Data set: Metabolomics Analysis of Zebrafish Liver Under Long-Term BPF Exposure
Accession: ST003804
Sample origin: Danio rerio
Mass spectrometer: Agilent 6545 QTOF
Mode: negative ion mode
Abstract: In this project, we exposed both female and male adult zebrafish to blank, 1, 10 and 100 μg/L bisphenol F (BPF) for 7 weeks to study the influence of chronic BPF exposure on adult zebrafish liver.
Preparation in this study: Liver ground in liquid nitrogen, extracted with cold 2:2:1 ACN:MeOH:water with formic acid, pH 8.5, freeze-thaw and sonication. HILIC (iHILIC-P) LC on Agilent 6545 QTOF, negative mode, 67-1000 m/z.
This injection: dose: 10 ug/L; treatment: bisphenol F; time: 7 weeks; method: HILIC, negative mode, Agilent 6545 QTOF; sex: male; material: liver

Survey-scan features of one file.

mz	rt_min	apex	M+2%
151.0	4.48	9.9e2	-
277.0	4.48	7.0e2	-
125.0	4.51	6.0e4	3
128.0	4.51	1.0e4	-
196.1	4.51	1.8e3	-
144.0	4.53	3.7e3	-
315.0	4.53	1.8e3	-
80.0	4.53	1.1e3	-
126.0	4.53	1.1e3	-
150.0	4.53	7.0e2	-
146.0	4.54	4.5e3	-
189.0	4.56	1.2e4	-
179.1	4.56	6.2e3	-
306.1	4.56	9.3e2	-
138.0	4.56	8.4e2	-
187.1	4.57	1.3e3	-
148.0	4.59	1.9e3	-
91.0	4.61	3.9e3	-
115.1	4.61	5.1e2	-
203.1	4.62	1.9e3	-
80.9	4.66	9.5e3	-
78.9	4.66	8.4e3	-
252.9	4.66	3.4e3	-
140.9	4.66	1.5e3	-
332.9	4.66	5.8e2	-
330.9	4.66	5.8e2	-
254.9	4.67	3.4e3	-
270.9	4.67	3.0e3	-
272.9	4.67	2.9e3	-
142.9	4.67	1.1e3	-
202.1	4.72	1.2e3	-
155.0	4.74	6.1e2	-
171.0	4.76	9.2e2	-
173.0	4.77	2.3e3	-
171.0	4.77	1.5e3	-
116.9	4.77	1.1e3	-
345.0	4.77	7.7e2	-
153.0	4.77	6.6e2	-
155.0	4.77	5.0e2	-
146.1	4.79	1.1e3	-
105.0	4.79	6.3e2	-
171.1	4.82	2.0e3	-
348.9	4.84	5.2e2	-
173.1	4.86	1.6e3	-
286.9	4.86	6.3e2	-
208.9	4.87	5.2e3	8
226.0	4.87	5.0e2	-
227.0	4.89	6.7e3	-
210.9	4.89	2.3e3	-
246.1	4.89	9.6e2	-
175.1	4.89	5.6e2	-
180.0	4.89	5.1e2	-
97.0	4.91	1.6e4	-
229.0	4.91	2.2e3	-
134.9	4.91	1.2e3	-
212.1	4.91	1.1e3	-
132.0	4.91	1.1e3	-
132.9	4.91	7.4e2	-
197.8	4.91	7.3e2	-
99.0	4.92	5.0e3	-
116.1	4.92	4.8e3	-
134.9	4.92	9.0e2	-
195.8	4.92	7.4e2	-
113.0	4.92	6.7e2	-
131.0	4.92	6.2e2	-
133.0	4.92	5.7e2	-
212.0	4.94	4.1e3	-
149.0	4.94	1.5e3	-
123.9	4.97	7.7e2	-
346.9	4.97	6.1e2	-
114.1	4.99	6.3e3	-
125.9	4.99	5.8e2	-
215.0	5.01	5.7e2	-
282.1	5.02	1.6e3	-
135.0	5.04	4.6e3	-
157.0	5.04	9.2e2	-
129.0	5.06	1.6e3	-
138.0	5.07	4.4e3	-
173.0	5.09	8.7e3	-
312.0	5.09	8.3e2	-
132.0	5.12	9.1e2	-
220.1	5.12	7.3e2	-
310.1	5.14	1.9e3	-
174.0	5.14	5.6e2	-
115.1	5.14	5.2e2	-
194.9	5.16	1.4e3	-
179.1	5.17	1.9e3	-
131.0	5.17	1.2e3	-
88.0	5.19	1.5e3	-
305.0	5.19	6.6e2	-
184.1	5.21	5.1e2	-
287.1	5.22	5.4e2	-
209.0	5.24	8.1e2	-
250.1	5.24	5.3e2	-
173.0	5.25	3.9e3	-
232.9	5.25	5.5e2	-
140.0	5.25	5.2e2	-
95.0	5.27	1.1e4	-
165.0	5.29	3.5e3	-
77.0	5.29	7.6e2	-
